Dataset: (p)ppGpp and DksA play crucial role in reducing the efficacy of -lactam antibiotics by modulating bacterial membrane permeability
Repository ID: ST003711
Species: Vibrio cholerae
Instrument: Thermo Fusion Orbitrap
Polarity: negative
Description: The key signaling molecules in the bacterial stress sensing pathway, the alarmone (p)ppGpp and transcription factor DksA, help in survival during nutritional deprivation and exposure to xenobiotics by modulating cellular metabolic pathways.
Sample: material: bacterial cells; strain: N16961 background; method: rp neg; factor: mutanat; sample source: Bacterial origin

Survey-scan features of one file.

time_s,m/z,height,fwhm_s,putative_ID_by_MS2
561,490.9948,6.2e4,48,
561,342.9997,6.1e4,27,
561,458.9886,6.0e4,36,
561,337.0092,4.8e4,36,
561,394.9761,4.7e4,12,
561,396.9913,4.4e4,32,
561,467.0135,4.4e4,50,
561,334.9934,3.9e4,53,
561,302.9874,3.8e4,53,
561,533.0051,3.8e4,59,
561,375.0060,3.6e4,37,
561,565.0114,3.6e4,55,
563,248.9606,2.2e5,169,
563,354.9998,7.2e4,34,
563,415.0011,4.3e4,52,
563,388.9856,3.9e4,52,
567,420.2506,1.3e7,7,C22H34N3O5-
567,374.2451,2.2e6,7,C21H32N3O3-
567,437.2406,6.5e5,9,
567,410.2219,5.3e5,5,
568,506.1964,6.6e4,7,
572,293.1760,1.9e6,7,
572,146.9658,3.8e5,34,
572,361.1634,2.0e5,5,
572,309.1708,1.0e5,5,
572,452.9980,4.8e4,48,
572,392.9967,4.5e4,27,
572,597.0178,3.7e4,46,
574,523.0011,7.2e4,46,
574,555.0073,7.1e4,41,
574,569.0229,6.5e4,43,
574,601.0294,5.7e4,45,
574,485.0042,5.1e4,46,
574,517.0105,4.8e4,48,
574,551.0323,4.5e4,45,
574,583.0387,4.2e4,43,
574,549.0166,4.1e4,46,
574,432.9916,3.7e4,46,
574,419.0123,3.6e4,34,
576,447.1345,5.6e5,5,
576,180.9731,1.1e5,344,
576,372.9904,7.1e4,23,
576,360.9904,6.5e4,16,
576,619.0199,6.4e4,36,
576,499.0198,3.5e4,55,
577,449.1501,2.0e5,7,
577,323.2593,1.1e5,11,C20H35O3-
577,587.0136,6.8e4,43,
577,340.9842,6.3e4,27,
577,540.9918,4.8e4,39,
577,437.0029,4.0e4,32,
577,531.0260,3.7e4,45,
577,356.9793,3.6e4,45,
577,470.9887,3.5e4,48,
577,464.9979,3.5e4,54,
577,497.0044,3.5e4,50,
579,285.1263,2.3e5,5,
579,572.9980,5.8e4,34,
581,194.0822,1.3e6,5,C10H12NO3-
581,637.0105,5.9e4,37,
581,669.0168,4.7e4,37,
581,567.0072,4.3e4,37,
581,633.0356,4.1e4,36,
583,605.0043,5.7e4,37,
583,701.0232,3.5e4,36,
585,291.1604,1.7e5,5,C17H23O4-
585,502.9950,4.4e4,41,
585,535.0013,4.1e4,48,
585,581.0229,4.0e4,37,
585,547.0013,3.5e4,41,
586,651.0262,5.0e4,37,
586,599.0137,4.3e4,37,
586,655.0012,4.2e4,34,
586,390.9812,4.0e4,25,
586,683.0325,3.5e4,32,
588,622.9949,3.8e4,34,
590,584.9980,4.0e4,36,
590,487.0001,3.6e4,36,
592,249.1531,4.6e4,9,
592,454.9937,3.7e4,36,
595,422.3278,4.3e5,7,
595,266.1036,2.5e5,5,C13H16NO5-
599,215.1653,1.9e5,5,C12H23O3-
601,379.1563,3.8e4,48,
602,233.1548,4.6e5,7,
602,295.1375,1.2e5,16,
602,702.5084,5.3e4,36,
604,813.4902,5.3e4,39,
604,645.4505,4.5e4,36,
604,688.4943,3.4e4,43,
608,283.1375,2.0e5,9,C15H23O3S-
608,481.2574,1.4e5,37,LPG 16:1; C22H43O9P [M-H]-
608,313.2386,1.0e5,7,
608,293.1796,9.9e4,9,C14H29O4S-
610,721.4933,9.4e4,67,
610,787.4749,4.9e4,39,
611,241.1810,4.7e5,5,
611,782.4956,3.0e5,25,C40H74NNaO10P-
611,777.5040,3.8e4,23,
613,714.5083,3.7e6,44,
